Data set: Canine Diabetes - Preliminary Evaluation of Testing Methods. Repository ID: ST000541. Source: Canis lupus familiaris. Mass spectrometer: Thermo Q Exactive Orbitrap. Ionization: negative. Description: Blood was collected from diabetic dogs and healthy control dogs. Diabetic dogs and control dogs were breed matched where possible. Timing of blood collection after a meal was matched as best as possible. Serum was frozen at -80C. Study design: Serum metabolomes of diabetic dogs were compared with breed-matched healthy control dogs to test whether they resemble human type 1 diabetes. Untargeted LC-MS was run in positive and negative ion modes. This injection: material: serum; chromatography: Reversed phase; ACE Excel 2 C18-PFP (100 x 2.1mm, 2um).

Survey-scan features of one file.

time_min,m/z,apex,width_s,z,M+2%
15.94,91.030,1.6e5,11,-,-
15.96,99.925,3.1e5,3,-,-
15.97,198.078,7.9e4,3,-,-
15.97,121.041,7.3e4,3,-,-
15.97,371.220,1.0e5,3,1,-
15.98,403.159,8.3e4,2,1,-
15.98,451.164,8.2e4,3,1,42
15.98,257.845,8.9e4,126,-,-
15.99,116.964,1.3e5,6,-,-
15.99,132.057,2.3e5,1,-,-
15.99,159.068,1.3e5,1,-,-
15.99,186.078,1.2e5,1,-,-
15.99,147.067,1.1e5,1,-,-
15.99,175.062,9.2e4,1,-,-
15.99,95.025,8.8e4,1,-,-
15.99,155.036,7.9e4,2,-,-
15.99,184.063,7.2e4,1,-,-
15.99,144.057,6.8e4,5,-,-
15.99,90.009,2.7e5,1,-,-
15.99,104.025,1.7e5,1,-,-
16.01,99.925,3.0e5,2,-,-
16.03,198.078,6.8e4,5,-,-
16.05,116.896,1.2e5,2,-,-
16.06,112.999,9.9e4,7,-,-
16.08,90.009,1.7e5,3,-,-
16.08,824.545,2.9e5,57,1,-
16.10,116.964,1.4e5,6,-,-
16.10,256.846,3.8e5,139,-,-
16.10,832.607,1.4e5,141,-,-
16.12,329.249,2.6e5,3,1,-
16.12,198.078,7.4e4,1,-,-
16.19,120.057,5.2e5,2,-,-
16.19,136.052,4.2e5,2,-,-
16.19,122.036,4.2e5,2,-,-
16.19,157.052,3.6e5,2,1,-
16.19,163.063,3.6e5,2,-,-
16.19,132.057,3.6e5,2,1,-
16.19,118.041,3.2e5,2,-,-
16.19,124.052,3.2e5,2,-,-
16.19,117.020,3.2e5,2,-,-
16.19,148.052,2.8e5,2,-,-
16.19,134.036,2.7e5,4,-,-
16.19,121.052,2.5e5,4,-,-
16.19,171.068,2.4e5,1,-,-
16.19,159.068,2.2e5,2,-,-
16.19,147.067,2.1e5,2,-,-
16.19,186.078,2.0e5,1,-,-
16.19,205.966,1.9e5,3,-,-
16.19,91.030,1.7e5,15,-,-
16.19,175.062,1.7e5,1,-,-
16.19,150.067,1.6e5,1,-,-
16.19,172.063,1.5e5,2,-,-
16.19,134.072,1.2e5,2,-,-
16.19,191.057,1.2e5,1,-,-
16.19,138.067,1.2e5,2,-,-
16.19,155.036,1.2e5,1,-,-
16.19,198.078,1.2e5,1,-,-
16.19,184.063,1.2e5,1,-,-
16.19,144.057,1.1e5,2,-,-
16.19,142.041,1.1e5,7,1,-
16.19,125.036,1.0e5,2,-,-
16.19,121.041,9.7e4,2,-,-
16.19,158.047,9.6e4,4,-,-
16.19,164.047,9.2e4,3,-,-
16.19,194.974,9.1e4,1,-,-
16.19,173.083,8.8e4,2,-,-
16.19,189.078,8.7e4,2,-,-
16.19,169.052,8.5e4,1,-,-
16.19,177.078,8.5e4,1,-,-
16.19,162.067,8.4e4,1,-,-
16.19,170.047,8.4e4,1,-,-
16.19,182.047,8.3e4,1,-,-
16.19,161.083,7.9e4,1,-,-
16.19,173.047,7.6e4,1,-,-
16.19,135.068,7.5e4,1,-,-
16.19,140.047,7.5e4,2,-,-
16.19,202.073,7.4e4,1,-,-
16.19,141.021,7.2e4,1,-,-
16.19,183.068,7.0e4,1,-,-
16.19,135.031,6.9e4,2,-,-
16.19,160.063,6.7e4,2,-,-
16.20,140.986,2.0e5,333,-,-
16.21,99.925,3.2e5,7,-,-
16.21,398.132,8.7e4,3,1,-
16.22,325.238,1.3e5,3,1,-
16.22,427.163,2.8e5,4,1,39
16.22,132.900,2.0e5,14,-,-
16.22,347.220,9.1e4,3,1,-
16.23,118.924,3.7e5,3,-,-
16.23,162.931,3.4e5,5,-,-
16.23,98.939,2.5e5,82,-,-
16.23,137.892,1.5e5,11,-,-
16.23,473.282,1.1e5,10,1,-
16.23,119.924,1.1e5,4,-,-
16.23,661.398,8.8e4,3,1,42
16.23,90.009,2.8e5,1,-,-
16.23,104.025,2.0e5,1,-,-
16.23,108.020,1.8e5,2,-,-
16.23,80.025,7.1e4,4,-,-
16.23,99.925,3.1e5,6,-,-
16.23,123.902,1.9e5,63,-,-
16.23,125.900,1.3e5,60,-,-
16.25,533.182,7.4e4,6,1,37
16.29,90.009,1.2e5,2,-,-
16.30,117.060,8.1e4,6,-,-
16.30,605.406,3.6e5,14,1,-
16.30,184.063,7.8e4,1,-,-
16.30,155.036,7.0e4,1,-,-
16.31,431.195,9.7e4,8,-,-
16.32,112.999,9.2e4,2,-,-
16.32,872.546,1.2e5,21,1,-
16.32,383.190,8.2e4,7,-,-
16.36,116.795,7.0e4,2,-,-
16.36,90.009,2.1e5,1,-,-
16.36,104.025,1.5e5,1,-,-
16.36,82.029,7.0e4,5,-,-
16.37,116.964,1.2e5,7,-,-
16.38,112.999,8.2e4,4,-,-
16.38,155.036,9.8e4,2,-,-
16.42,184.063,8.1e4,2,-,-
16.42,198.078,7.3e4,2,-,-
16.43,116.893,1.1e5,2,-,-
16.45,107.044,4.2e5,3,-,-
16.45,95.025,1.1e5,4,-,-
16.45,116.795,6.9e4,2,-,-
16.45,164.047,7.8e4,3,-,-
16.46,145.052,5.8e5,3,1,-
16.46,122.036,3.2e5,3,1,-
16.46,157.052,3.0e5,3,-,-
16.46,132.057,2.6e5,2,-,-
16.46,148.052,2.0e5,2,-,-
16.46,108.020,1.5e5,3,-,-
16.46,159.068,1.5e5,2,-,-
16.46,186.078,1.3e5,3,-,-
16.46,172.063,1.2e5,3,-,-
16.46,175.062,1.0e5,3,-,-
16.46,150.067,9.8e4,3,-,-
16.46,134.072,9.8e4,3,-,-
16.46,138.067,9.5e4,3,-,-
16.46,177.078,8.3e4,2,-,-
16.46,120.020,8.3e4,9,-,-
16.46,191.057,7.7e4,3,-,-
16.46,184.063,7.7e4,2,-,-
16.46,125.036,7.6e4,3,-,-
16.46,144.057,6.8e4,3,-,-
16.46,104.025,1.7e5,3,-,-
16.46,80.025,6.9e4,3,-,-
16.47,147.067,1.2e5,2,-,-
16.47,198.078,7.8e4,2,-,-
16.47,171.068,1.5e5,2,-,-
16.48,329.249,9.8e4,3,1,-
16.48,90.009,2.0e5,1,-,-
16.49,939.596,1.7e5,19,-,-
16.50,99.925,2.9e5,13,-,-
16.50,112.999,9.1e4,6,-,-
16.51,198.078,8.4e4,1,-,-
16.51,191.057,8.0e4,7,-,-
16.51,130.041,5.7e5,5,1,-
16.51,120.057,4.2e5,6,-,-
16.51,122.036,3.7e5,5,-,-
16.51,132.057,3.0e5,5,-,-
16.51,157.052,3.0e5,6,-,-
16.51,124.052,2.9e5,5,-,-
16.51,133.052,2.8e5,6,-,-
16.51,118.041,2.8e5,5,-,-
16.51,159.068,1.8e5,1,-,-
16.51,171.068,1.7e5,2,-,-
16.51,108.020,1.7e5,5,-,-
16.51,186.078,1.6e5,5,-,-
16.51,147.067,1.5e5,2,-,-
16.51,175.062,1.4e5,1,-,-
16.51,203.939,1.3e5,8,-,-
16.51,150.067,1.2e5,6,-,-
16.51,184.063,9.8e4,1,-,-
16.51,158.047,9.4e4,8,-,-
16.51,144.057,8.9e4,5,-,-
16.51,177.078,7.9e4,1,-,-
16.51,135.068,7.8e4,1,-,-
16.51,121.041,7.6e4,3,-,-
16.51,173.083,7.4e4,1,-,-
16.51,169.052,6.8e4,3,-,-
16.51,173.047,6.8e4,1,-,-
16.52,767.543,8.6e4,25,1,-
16.52,938.593,2.6e5,18,-,-
16.54,286.841,7.6e4,46,-,-
16.54,766.539,1.6e5,28,-,-
16.55,99.925,2.9e5,3,-,-
16.55,90.009,2.3e5,4,-,-
16.55,104.025,1.5e5,5,-,-
16.55,82.029,7.4e4,5,-,-
16.56,134.036,2.5e5,6,1,-
16.56,117.020,2.2e5,5,-,-
16.56,148.052,2.0e5,5,-,-
16.56,116.896,1.4e5,6,-,-
16.56,172.063,1.1e5,5,-,-
16.56,134.072,1.1e5,5,-,-
16.56,205.937,9.1e4,21,-,-
16.56,194.973,8.5e4,5,-,-
16.56,184.063,7.1e4,2,-,-
16.57,91.030,1.4e5,13,-,-
